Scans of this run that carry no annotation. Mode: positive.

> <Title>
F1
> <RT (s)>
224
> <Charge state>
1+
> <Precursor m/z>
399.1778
#m/e	Height
82.953	253
122.895	296
221.200	260
266.742	328
358.796	300
399.177	999

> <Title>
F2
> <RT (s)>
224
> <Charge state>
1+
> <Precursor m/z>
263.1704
#m/e	Height
76.067	54
119.019	948
137.029	662
161.040	388
161.066	999
173.825	57
176.927	70
179.051	236
179.076	715

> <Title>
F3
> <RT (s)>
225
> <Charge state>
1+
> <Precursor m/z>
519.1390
#m/e	Height
56.087	384
167.055	524
249.817	415
299.062	999
321.366	439
508.545	412

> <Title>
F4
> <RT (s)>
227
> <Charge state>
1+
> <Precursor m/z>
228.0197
#m/e	Height
66.009	128
68.028	166
104.993	284
109.102	181
205.005	201
205.988	999

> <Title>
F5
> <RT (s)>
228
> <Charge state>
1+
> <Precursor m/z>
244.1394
#m/e	Height
101.009	78
119.019	862
137.030	563
142.035	557
160.046	237
161.040	85
161.066	999
179.052	83
179.076	738

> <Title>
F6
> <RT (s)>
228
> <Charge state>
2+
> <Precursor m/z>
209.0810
#m/e	Height
107.050	72
135.080	999
149.023	267
167.055	103

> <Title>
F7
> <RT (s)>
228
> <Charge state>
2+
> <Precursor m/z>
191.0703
#m/e	Height
107.050	69
135.080	267
149.023	999
167.055	97

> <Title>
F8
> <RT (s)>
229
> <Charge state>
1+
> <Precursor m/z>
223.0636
#m/e	Height
77.016	225
87.916	245
102.054	214
166.845	258
223.064	999

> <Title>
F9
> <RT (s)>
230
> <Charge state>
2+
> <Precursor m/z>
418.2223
#m/e	Height
51.802	61
74.664	47
85.139	54
96.811	61
97.520	58
97.836	62
117.055	265
135.081	470
173.096	128
191.106	999
209.118	474
216.366	51
234.405	53
251.164	114
334.926	62
361.214	55

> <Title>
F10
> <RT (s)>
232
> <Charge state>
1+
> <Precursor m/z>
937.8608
#m/e	Height
81.068	796
273.088	990
362.272	786
485.972	824
660.668	999

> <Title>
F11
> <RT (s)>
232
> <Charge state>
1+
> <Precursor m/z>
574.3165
#m/e	Height
52.394	818
59.020	959
62.569	754
72.200	874
74.105	739
89.312	918
95.436	984
105.699	921
124.159	999

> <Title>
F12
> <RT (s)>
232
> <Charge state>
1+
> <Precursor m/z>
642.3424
#m/e	Height
67.218	592
68.700	559
75.508	605
82.145	653
89.290	626
107.621	802
168.714	719
512.858	653
531.449	999
610.301	732

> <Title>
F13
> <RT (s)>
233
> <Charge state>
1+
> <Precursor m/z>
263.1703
#m/e	Height
50.987	64
101.009	104
119.019	999
132.139	96
137.029	684
153.887	73
161.040	480
161.066	892
179.052	154
179.061	101
179.076	739

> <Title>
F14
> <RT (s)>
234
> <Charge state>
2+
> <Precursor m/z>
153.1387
#m/e	Height
51.844	10
54.557	11
58.168	10
72.201	11
73.169	11
83.061	11
109.076	12
118.162	11
124.100	30
153.139	999
161.479	11

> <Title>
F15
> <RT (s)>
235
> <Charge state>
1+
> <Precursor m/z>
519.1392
#m/e	Height
163.031	740
299.063	833
316.024	783
353.432	733
371.193	999

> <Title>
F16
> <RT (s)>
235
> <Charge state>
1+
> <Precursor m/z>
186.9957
#m/e	Height
75.074	343
97.023	366
104.992	999
140.938	355
163.977	798
181.988	531

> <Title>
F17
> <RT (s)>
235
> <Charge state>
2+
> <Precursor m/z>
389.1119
#m/e	Height
55.311	659
80.460	678
85.210	979
105.984	765
225.043	990
280.982	846
299.062	999
303.449	869

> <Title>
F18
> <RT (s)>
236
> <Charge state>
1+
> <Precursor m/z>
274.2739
#m/e	Height
56.444	143
59.870	154
64.807	154
64.811	160
65.632	149
66.946	162
79.794	171
86.481	183
111.186	196
136.231	202
159.764	189
179.567	170
257.825	254
274.273	999

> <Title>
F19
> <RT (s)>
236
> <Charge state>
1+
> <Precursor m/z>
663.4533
#m/e	Height
92.887	814
217.244	784
277.244	706
379.035	999

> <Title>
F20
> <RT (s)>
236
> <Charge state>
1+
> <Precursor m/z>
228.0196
#m/e	Height
54.672	227
54.929	235
66.687	200
69.528	212
87.198	269
93.855	215
205.988	999

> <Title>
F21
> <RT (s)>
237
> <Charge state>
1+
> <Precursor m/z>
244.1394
#m/e	Height
50.971	62
90.934	77
101.009	85
115.935	84
119.019	999
137.029	629
142.035	589
160.046	257
161.066	940
179.052	177
179.076	722
194.913	85

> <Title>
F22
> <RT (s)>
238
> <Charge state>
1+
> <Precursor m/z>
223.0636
#m/e	Height
59.071	192
73.027	214
183.940	227
223.063	999

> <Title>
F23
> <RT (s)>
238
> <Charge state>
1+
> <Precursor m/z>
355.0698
#m/e	Height
57.087	152
65.062	194
91.058	999
106.891	204
118.156	207
136.182	195
167.846	195
216.914	205
225.746	244
239.782	205
280.782	206
285.009	558

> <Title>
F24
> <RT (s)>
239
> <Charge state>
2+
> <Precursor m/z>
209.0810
#m/e	Height
107.049	78
135.080	999
149.023	238
167.056	104

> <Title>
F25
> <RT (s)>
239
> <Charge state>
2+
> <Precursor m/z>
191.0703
#m/e	Height
135.081	260
149.023	999
167.055	83

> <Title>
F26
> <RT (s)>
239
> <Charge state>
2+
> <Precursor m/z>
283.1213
#m/e	Height
77.300	42
85.742	44
118.634	51
143.304	49
179.328	48
202.719	49
223.064	769
223.084	92
225.043	999
227.022	82
248.362	47
258.594	47

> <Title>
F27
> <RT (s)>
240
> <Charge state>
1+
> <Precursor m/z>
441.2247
#m/e	Height
80.221	411
92.161	671
109.382	414
404.549	480
441.223	999

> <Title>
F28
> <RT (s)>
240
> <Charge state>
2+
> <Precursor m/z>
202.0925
#m/e	Height
51.885	64
53.980	64
58.652	74
63.198	69
76.969	74
84.739	75
96.350	86
97.859	77
114.988	85
118.035	77
119.019	124
142.035	195
155.431	93
160.046	999
170.308	94
178.056	841

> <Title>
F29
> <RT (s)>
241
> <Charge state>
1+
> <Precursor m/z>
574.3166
#m/e	Height
75.034	638
75.038	631
116.144	666
135.080	702
302.906	999
357.294	679
393.202	788
430.201	851
489.220	728

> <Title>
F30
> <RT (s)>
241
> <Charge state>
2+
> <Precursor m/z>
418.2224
#m/e	Height
64.560	51
67.206	46
76.827	52
77.866	59
80.729	56
95.049	49
117.055	174
135.081	479
139.555	48
161.096	71
164.202	56
169.406	56
173.097	70
191.107	999
209.117	417
290.665	59
342.785	58
357.620	51
408.612	57
428.022	53

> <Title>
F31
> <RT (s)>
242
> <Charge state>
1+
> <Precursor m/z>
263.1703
#m/e	Height
114.998	53
119.019	919
132.139	52
137.030	518
137.039	72
140.178	42
161.042	289
161.066	999
178.056	82
179.051	243
179.076	796

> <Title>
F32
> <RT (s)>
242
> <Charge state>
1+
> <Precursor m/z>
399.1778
#m/e	Height
61.727	429
73.805	437
85.402	520
241.666	528
310.247	532
399.175	999

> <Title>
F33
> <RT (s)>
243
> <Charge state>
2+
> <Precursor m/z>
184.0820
#m/e	Height
52.206	64
65.916	81
68.677	66
76.351	66
80.146	59
119.019	999
137.030	711
142.035	383
150.803	66
160.046	194
161.066	99
199.317	82

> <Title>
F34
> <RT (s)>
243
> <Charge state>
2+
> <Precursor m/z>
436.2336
#m/e	Height
117.055	43
135.080	321
209.117	999

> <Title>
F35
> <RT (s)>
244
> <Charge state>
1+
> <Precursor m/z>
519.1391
#m/e	Height
53.013	699
91.058	847
101.111	729
423.933	999

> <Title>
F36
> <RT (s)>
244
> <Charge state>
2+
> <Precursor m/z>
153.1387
#m/e	Height
53.379	9
53.880	8
63.784	10
114.119	10
124.100	30
153.139	999

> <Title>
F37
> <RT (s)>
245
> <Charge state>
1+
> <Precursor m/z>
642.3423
#m/e	Height
55.987	767
77.950	771
100.110	953
148.973	772
274.172	953
339.170	999

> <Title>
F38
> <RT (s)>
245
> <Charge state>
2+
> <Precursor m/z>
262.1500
#m/e	Height
142.035	97
160.045	999
178.056	625

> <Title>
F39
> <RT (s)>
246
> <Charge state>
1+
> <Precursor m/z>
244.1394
#m/e	Height
101.009	77
119.019	999
137.029	798
139.051	62
142.035	621
160.045	278
161.041	90
161.066	818
179.076	698
202.154	60
210.228	56
212.032	60

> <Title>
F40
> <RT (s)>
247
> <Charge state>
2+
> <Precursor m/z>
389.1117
#m/e	Height
53.636	598
54.865	573
68.365	717
89.988	714
100.737	682
124.544	685
223.063	999
254.134	842
258.573	737

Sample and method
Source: Homo sapiens
MS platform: Thermo Scientific Q Exactive Orbitrap
Study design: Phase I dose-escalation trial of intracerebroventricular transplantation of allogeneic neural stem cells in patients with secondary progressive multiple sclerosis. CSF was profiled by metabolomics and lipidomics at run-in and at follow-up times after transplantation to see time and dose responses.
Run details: method: lipidomics positive mode; time: 1 month after transplantation; material: cerebrospinal fluid; clinical group: secondary progressive multiple sclerosis; treatment: intracerebroventricular transplantation of allogeneic neural stem cells
Project: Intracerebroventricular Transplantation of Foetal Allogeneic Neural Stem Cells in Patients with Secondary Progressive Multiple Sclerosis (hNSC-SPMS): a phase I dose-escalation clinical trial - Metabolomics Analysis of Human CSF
